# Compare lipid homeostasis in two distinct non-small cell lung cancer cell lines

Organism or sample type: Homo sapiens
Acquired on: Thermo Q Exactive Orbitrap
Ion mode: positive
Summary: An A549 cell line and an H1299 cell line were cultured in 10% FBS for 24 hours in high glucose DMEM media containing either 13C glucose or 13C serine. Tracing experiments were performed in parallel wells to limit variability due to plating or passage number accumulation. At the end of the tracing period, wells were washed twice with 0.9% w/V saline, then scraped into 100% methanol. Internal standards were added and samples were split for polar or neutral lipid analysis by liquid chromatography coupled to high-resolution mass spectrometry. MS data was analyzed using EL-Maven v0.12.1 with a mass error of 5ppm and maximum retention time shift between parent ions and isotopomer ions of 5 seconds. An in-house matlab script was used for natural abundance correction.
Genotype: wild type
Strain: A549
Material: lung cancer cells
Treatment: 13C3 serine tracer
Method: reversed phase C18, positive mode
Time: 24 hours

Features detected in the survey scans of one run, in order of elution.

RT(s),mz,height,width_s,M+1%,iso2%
915,360.1496,3.9e5,308,-,-
915,755.6322,3.2e5,6,-,-
915,936.8402,2.8e5,19,-,-
915,662.5912,2.1e5,15,-,-
916,754.6290,3.4e5,7,-,-
916,561.4858,2.0e5,9,-,-
916,1323.2695,2.0e5,3,-,-
917,932.7705,2.4e5,34,-,-
918,935.8386,3.3e5,19,-,-
918,923.7288,2.6e5,13,-,-
918,931.8273,2.0e5,22,-,-
919,687.6045,8.3e5,30,-,-
919,937.8456,4.3e5,24,60,84
919,661.5891,3.5e5,21,-,-
919,933.8324,2.5e5,20,79,-
919,941.8619,2.1e5,24,-,-
920,605.5480,2.0e6,7,39,-
920,565.5548,1.9e6,6,44,12
920,313.2733,7.8e5,12,21,-
920,661.5378,5.8e5,9,42,-
920,980.2786,4.1e5,7,81,84
920,583.5424,2.1e5,14,-,-
921,656.5823,1.5e6,8,40,13
921,583.5661,7.3e5,6,44,-
921,699.6482,7.1e5,24,-,-
921,561.5599,4.6e5,15,46,-
921,874.6255,2.3e5,8,-,-
921,856.7147,2.2e5,10,55,-
922,832.6704,2.7e6,8,48,14
922,700.6495,1.6e6,8,39,10
922,660.6565,1.4e6,7,48,12
922,854.6526,9.0e5,8,42,-
922,678.6670,7.1e5,7,48,-
922,868.6775,6.8e5,12,61,-
922,852.6458,5.9e5,9,76,-
922,698.6421,5.8e5,6,-,-
922,658.6493,5.7e5,8,-,-
922,659.6526,4.8e5,6,-,-
922,677.6649,2.3e5,8,-,-
922,846.6951,2.8e6,12,56,17
